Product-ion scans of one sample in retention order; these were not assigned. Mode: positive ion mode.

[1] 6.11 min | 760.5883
{"moz": [184.0712, 437.1923, 185.0784, 438.1915, 124.0805, 453.1557, 760.5953, 341.1925, 293.1310, 441.0582, 732.3837, 169.0294, 281.0594, 119.0918, 184.1233, 321.1312, 177.1179, 448.2895, 345.2400, 466.2493, 244.1260, 619.0939], "h": [1000, 419, 126, 86, 79, 77, 76, 73, 72, 72, 71, 70, 67, 66, 66, 66, 64, 62, 61, 60, 59, 59]}

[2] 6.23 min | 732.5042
{"moz": [184.0722, 318.2964, 437.1937, 319.3048, 438.1950, 301.2952, 337.0951, 185.0775, 125.0022, 203.2398, 380.9896, 248.0772, 95.0801, 357.0673, 317.0084, 129.1060, 479.2550, 437.2409, 320.3081, 119.0831, 337.1011, 282.2744], "h": [1000, 992, 558, 243, 207, 170, 170, 156, 118, 114, 114, 106, 93, 92, 90, 87, 87, 86, 84, 83, 83, 79]}

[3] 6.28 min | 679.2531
{"moz": [365.1339, 337.1021, 366.1338, 338.1036, 138.0468, 119.0896, 567.1805, 365.2398, 368.1511, 438.1795, 339.1068, 109.0994, 175.0972, 437.1939, 337.1506, 133.0836, 400.0615, 423.2188, 249.1398, 313.2747, 335.2115, 338.1332], "h": [1000, 626, 252, 197, 71, 65, 64, 63, 62, 59, 58, 56, 54, 54, 50, 49, 49, 49, 48, 48, 48, 48]}

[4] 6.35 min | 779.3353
{"moz": [365.1344, 437.1910, 366.1312, 438.1998, 184.0722, 146.9807, 459.2361, 675.1179, 164.9093, 455.9617, 339.2858, 468.3724, 173.0226, 367.2616, 453.1601, 292.1041, 293.2094, 482.7956, 628.8369, 333.1365, 433.1118, 498.2671], "h": [1000, 567, 255, 223, 122, 117, 116, 109, 107, 107, 106, 104, 101, 98, 98, 93, 93, 89, 89, 88, 86, 86]}

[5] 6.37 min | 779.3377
{"moz": [365.1305, 437.1945, 366.1414, 438.1880, 184.0734, 693.9834, 364.1537, 365.2704, 365.2260, 308.9518, 408.0341, 448.8755, 470.1817, 482.2242, 437.2546, 496.3437, 368.0068, 363.2498, 477.1692, 395.1665, 613.0159, 301.1777], "h": [1000, 465, 256, 252, 183, 113, 108, 108, 104, 101, 101, 101, 101, 99, 98, 96, 94, 91, 91, 89, 89, 88]}

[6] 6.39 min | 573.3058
{"moz": [313.2721, 314.2757, 184.0736, 155.0074, 282.2792, 335.0723, 261.0373, 201.1794, 321.2548, 310.1620, 320.8824, 167.9743, 239.2353, 337.2023, 98.9826, 299.1972, 346.1721, 156.0136, 221.2208, 532.2655, 295.1636, 91.0533], "h": [1000, 354, 175, 158, 145, 145, 132, 124, 119, 113, 113, 111, 111, 109, 108, 106, 106, 101, 101, 101, 99, 98]}

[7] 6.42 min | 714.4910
{"moz": [282.2752, 283.2803, 184.0680, 437.1944, 300.2874, 612.5474, 419.1511, 479.2246, 139.1116, 299.1691, 415.1923, 301.2779, 365.1515, 522.2358, 419.1145, 573.4756, 104.1059, 135.0779, 185.1492, 213.1552, 247.2450, 351.1269], "h": [1000, 258, 217, 152, 139, 139, 115, 115, 110, 110, 110, 105, 104, 104, 99, 97, 94, 94, 94, 92, 91, 91]}

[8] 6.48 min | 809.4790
{"moz": [437.1898, 395.2743, 438.1958, 184.0714, 396.2768, 439.2000, 393.2578, 625.5156, 483.7610, 435.0747, 105.1037, 361.2679, 104.1041, 396.2294, 402.7258, 349.7052, 395.3633, 434.9752, 551.4867, 631.9359, 639.2733, 292.8382], "h": [1000, 626, 369, 248, 148, 121, 94, 72, 65, 64, 60, 60, 56, 56, 55, 53, 52, 50, 49, 49, 49, 48]}

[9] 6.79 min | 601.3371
{"moz": [341.3031, 342.3034, 258.2776, 155.0117, 305.2007, 343.3054, 421.2867, 365.1382, 267.2659, 283.2277, 305.1321, 355.2829, 256.1015, 335.2856, 104.0985, 313.2584, 338.1126, 123.1108, 185.1284, 415.2507, 519.3934, 311.1929], "h": [1000, 555, 233, 177, 168, 149, 132, 116, 107, 90, 87, 86, 85, 85, 83, 82, 82, 81, 81, 81, 81, 79]}

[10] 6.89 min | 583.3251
{"moz": [242.2830, 155.0102, 341.3033, 243.2868, 342.3057, 286.3060, 184.0705, 156.0113, 98.9829, 267.2682, 177.1105, 365.1371, 110.1029, 299.0566, 583.3216, 366.1486, 525.3085, 95.0867, 243.0327, 307.2703, 146.9835, 317.0635], "h": [1000, 783, 276, 261, 193, 167, 137, 133, 104, 104, 101, 94, 93, 93, 93, 91, 90, 89, 89, 89, 87, 86]}

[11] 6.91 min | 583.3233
{"moz": [242.2829, 155.0107, 243.2831, 341.3056, 286.3076, 98.9828, 342.3097, 109.1005, 267.2709, 184.0642, 355.2128, 242.1460, 90.9586, 313.2159, 125.1350, 395.7602, 259.0845, 155.1925, 173.1252, 310.3271, 353.1948, 103.1251], "h": [1000, 441, 280, 233, 177, 175, 90, 87, 84, 81, 74, 65, 62, 62, 61, 61, 59, 58, 57, 57, 57, 56]}

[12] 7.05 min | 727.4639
{"moz": [727.4590, 184.0718, 419.1799, 205.0982, 666.4701, 341.3112, 705.3532, 97.0659, 421.2758, 293.9699, 134.0868, 666.5112, 279.1904, 538.0978, 534.2817, 542.4923, 544.3924, 401.2008, 428.8376, 530.6944, 670.2012, 263.1223], "h": [1000, 250, 228, 192, 181, 156, 149, 144, 144, 142, 138, 131, 129, 129, 126, 126, 124, 120, 120, 117, 117, 115]}

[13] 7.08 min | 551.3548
{"moz": [551.3533, 184.0710, 357.1657, 109.1038, 158.1339, 189.0844, 355.2072, 133.0871, 270.3073, 192.1805, 95.0880, 136.1199, 199.1544, 228.1188, 207.9978, 173.0909, 309.2035, 367.1684, 149.0245, 443.2397, 271.3164, 489.1201], "h": [1000, 545, 208, 203, 181, 175, 175, 173, 170, 164, 159, 159, 159, 159, 156, 153, 153, 153, 151, 151, 148, 148]}

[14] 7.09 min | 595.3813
{"moz": [595.3826, 184.0702, 301.1346, 319.2188, 557.3431, 261.0330, 149.0244, 270.3129, 221.1378, 317.1150, 515.1281, 299.3104, 353.3210, 443.8477, 182.1295, 341.3396, 448.3698, 340.1470, 411.3775, 132.0684, 523.4545, 264.2721], "h": [1000, 363, 188, 137, 134, 117, 111, 111, 110, 107, 103, 96, 95, 95, 91, 90, 90, 89, 89, 87, 87, 86]}

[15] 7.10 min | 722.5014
{"moz": [184.0693, 177.1066, 291.2255, 133.0845, 185.0697, 165.0923, 420.1740, 395.2746, 167.1172, 247.1983, 270.3081, 353.2014, 131.0769, 574.4144, 656.1824, 222.1352, 428.8035, 117.0937, 190.1052, 253.1821, 341.3102, 447.2550], "h": [1000, 551, 359, 299, 202, 200, 184, 174, 170, 168, 168, 168, 156, 146, 142, 140, 140, 136, 136, 134, 130, 128]}

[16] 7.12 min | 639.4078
{"moz": [639.4038, 184.0732, 582.2437, 581.2457, 337.0153, 525.1744, 393.0802, 504.3433, 239.0436, 380.2768, 583.2633, 365.1274, 331.1769, 455.3513, 129.1447, 148.0772, 363.2501, 282.2911, 605.8021, 286.3201, 134.0906, 620.3734], "h": [1000, 186, 177, 168, 99, 94, 87, 79, 77, 73, 69, 64, 60, 58, 57, 57, 57, 57, 57, 56, 55, 53]}

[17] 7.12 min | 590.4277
{"moz": [133.0834, 291.2348, 247.2036, 447.2506, 209.1194, 314.2109, 147.0811, 313.2156, 177.1085, 301.1343, 165.0879, 121.0653, 248.2092, 167.1032, 273.2221, 335.2465, 311.2552, 131.0668, 289.2508, 135.1383, 221.1274, 253.1286], "h": [1000, 506, 467, 310, 289, 274, 266, 257, 253, 250, 216, 214, 201, 191, 184, 169, 165, 163, 159, 150, 144, 141]}

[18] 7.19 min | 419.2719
{"moz": [419.2771, 184.0727, 264.2659, 285.1057, 155.0103, 294.1449, 293.1370, 163.0157, 201.0526, 297.1617, 135.1129, 183.0996, 127.0366, 285.1374, 340.2135, 217.0539, 107.1134, 133.0986, 367.2409, 183.0700, 253.1509, 321.2023], "h": [1000, 122, 118, 82, 76, 61, 57, 54, 52, 50, 50, 49, 48, 48, 48, 46, 46, 46, 46, 45, 45, 45]}

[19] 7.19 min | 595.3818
{"moz": [595.3828, 270.3132, 319.1607, 308.2256, 455.3575, 301.1408, 125.0993, 426.8181, 198.0590, 542.2509, 147.1160, 427.3440, 184.0749, 281.1800, 291.1982, 330.0926, 199.1320, 215.1194, 292.2441, 377.1973, 302.2068, 311.1538], "h": [1000, 281, 249, 185, 185, 176, 165, 165, 162, 153, 151, 146, 140, 133, 130, 130, 128, 126, 126, 126, 124, 124]}

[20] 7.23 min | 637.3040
{"moz": [581.2458, 525.1761, 184.0710, 637.2993, 337.0320, 582.2440, 242.2789, 264.2681, 393.0829, 425.3164, 581.3592, 619.5952, 315.1890, 351.2098, 493.2311, 119.0943, 351.0906, 420.8063, 184.1044, 185.0713, 296.1380, 273.2191], "h": [1000, 562, 423, 372, 344, 316, 225, 207, 185, 163, 157, 141, 133, 129, 129, 125, 125, 123, 121, 119, 119, 117]}

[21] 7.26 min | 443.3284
{"moz": [443.3312, 162.9445, 191.1266, 158.0990, 339.2060, 133.0597, 177.0999, 263.1963, 321.2182, 337.1369, 393.2053, 268.9227, 261.1280, 130.1566, 129.1380, 280.2076, 324.2531, 263.2318, 291.7516, 231.1343, 385.2359, 173.1276], "h": [1000, 186, 177, 170, 163, 149, 147, 147, 145, 145, 145, 143, 138, 136, 133, 133, 131, 129, 129, 126, 126, 124]}

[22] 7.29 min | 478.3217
{"moz": [478.3214, 252.1463, 173.1330, 434.2032, 123.1107, 405.3886, 435.3417, 184.0840, 270.3199, 141.0201, 301.2230, 309.1200, 290.2020, 366.1410, 394.2153, 110.0674, 242.1521, 289.7111, 206.1187, 272.1337, 294.2153, 418.2779], "h": [1000, 109, 101, 99, 94, 84, 84, 83, 83, 78, 78, 77, 76, 76, 75, 70, 70, 70, 69, 68, 67, 67]}

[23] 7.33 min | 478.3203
{"moz": [478.3214, 434.2509, 356.1671, 95.0900, 200.1460, 293.1764, 131.0858, 360.3438, 215.0990, 289.7041, 358.1696, 435.2484, 277.2073, 135.0829, 406.3815, 129.1334, 133.0688, 237.1021, 262.1588, 393.1870, 421.2794, 349.2267], "h": [1000, 49, 43, 42, 42, 40, 40, 37, 35, 34, 34, 34, 33, 32, 32, 31, 31, 31, 31, 31, 31, 30]}

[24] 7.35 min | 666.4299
{"moz": [184.0709, 185.0729, 663.4564, 177.1073, 111.0473, 339.3002, 278.9270, 425.3438, 335.1385, 118.0894, 252.2716, 346.1750, 335.2259, 104.1102, 347.2151, 348.9918, 409.4037, 268.1856, 439.2062, 435.4273, 377.2735, 319.1782], "h": [1000, 138, 116, 96, 95, 92, 90, 89, 87, 81, 81, 81, 80, 77, 77, 77, 77, 76, 76, 75, 72, 69]}

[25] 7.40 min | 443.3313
{"moz": [443.3293, 119.0878, 261.1163, 91.0740, 188.0740, 253.1440, 95.0820, 162.9388, 296.1852, 147.1109, 219.1320, 347.1857, 339.2271, 368.3730, 380.3226, 128.0781, 178.1035, 181.0819, 297.2673, 97.0694, 149.0340, 240.0339], "h": [1000, 236, 197, 171, 168, 166, 161, 156, 156, 154, 154, 154, 151, 151, 149, 147, 147, 144, 137, 135, 135, 130]}

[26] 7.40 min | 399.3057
{"moz": [399.3031, 184.0724, 264.2681, 339.2221, 299.2715, 298.2705, 357.2259, 342.2178, 313.1919, 197.1978, 339.3004, 370.7456, 354.3565, 207.1410, 368.3876, 173.1246, 109.1006, 173.0984, 121.0632, 314.2396, 147.1109, 339.1847], "h": [1000, 693, 377, 341, 336, 227, 220, 211, 182, 173, 164, 164, 161, 152, 150, 146, 143, 143, 141, 141, 139, 139]}

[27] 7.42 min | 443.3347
{"moz": [443.3325, 129.1401, 118.0822, 367.3616, 228.1035, 338.2396, 119.0817, 209.1087, 337.2203, 158.9071, 95.0860, 250.9571, 264.2677, 303.2234, 120.0963, 104.1083, 148.0795, 142.0272, 162.1284, 410.3099, 348.9589, 131.1152], "h": [1000, 276, 232, 205, 175, 164, 155, 155, 153, 148, 146, 144, 139, 139, 137, 132, 132, 130, 130, 130, 128, 125]}

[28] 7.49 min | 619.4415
{"moz": [619.4373, 133.0848, 349.1779, 454.2150, 258.3231, 185.0657, 271.3226, 541.8340, 119.0882, 276.7175, 103.1310, 320.2239, 322.2477, 164.0019, 484.3919, 156.0757, 297.1992, 536.4611, 566.2349, 461.2711, 536.1020, 184.0747], "h": [1000, 254, 157, 127, 122, 117, 115, 114, 112, 112, 107, 105, 104, 102, 100, 99, 99, 99, 97, 95, 95, 94]}

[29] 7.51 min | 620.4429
{"moz": [620.4431, 184.0732, 234.9673, 261.1684, 353.6580, 583.1485, 321.2359, 293.2407, 268.1441, 294.1879, 219.1649, 479.3695, 116.9971, 322.2409, 617.5927, 145.0497, 392.1299, 477.9864, 237.1450, 381.3206, 231.0830, 467.3930], "h": [1000, 361, 196, 191, 188, 183, 178, 170, 165, 162, 160, 160, 157, 152, 152, 149, 149, 149, 139, 139, 137, 137]}

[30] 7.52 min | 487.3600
{"moz": [487.3590, 229.0128, 260.0067, 309.1898, 330.2083, 252.1489, 281.2401, 252.9739, 185.1362, 209.1406, 256.9895, 285.1006, 161.1304, 155.1063, 90.8733, 120.0595, 220.9284, 374.2188, 346.1946, 367.3629, 343.1571, 115.0315], "h": [1000, 136, 136, 130, 130, 128, 128, 126, 122, 120, 118, 118, 116, 110, 108, 104, 104, 102, 100, 100, 98, 96]}

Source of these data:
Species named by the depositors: Homo sapiens
Mass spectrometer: maXis
Sample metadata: dose: pH 6
Study: WinCF pH Experiment Dec 2015
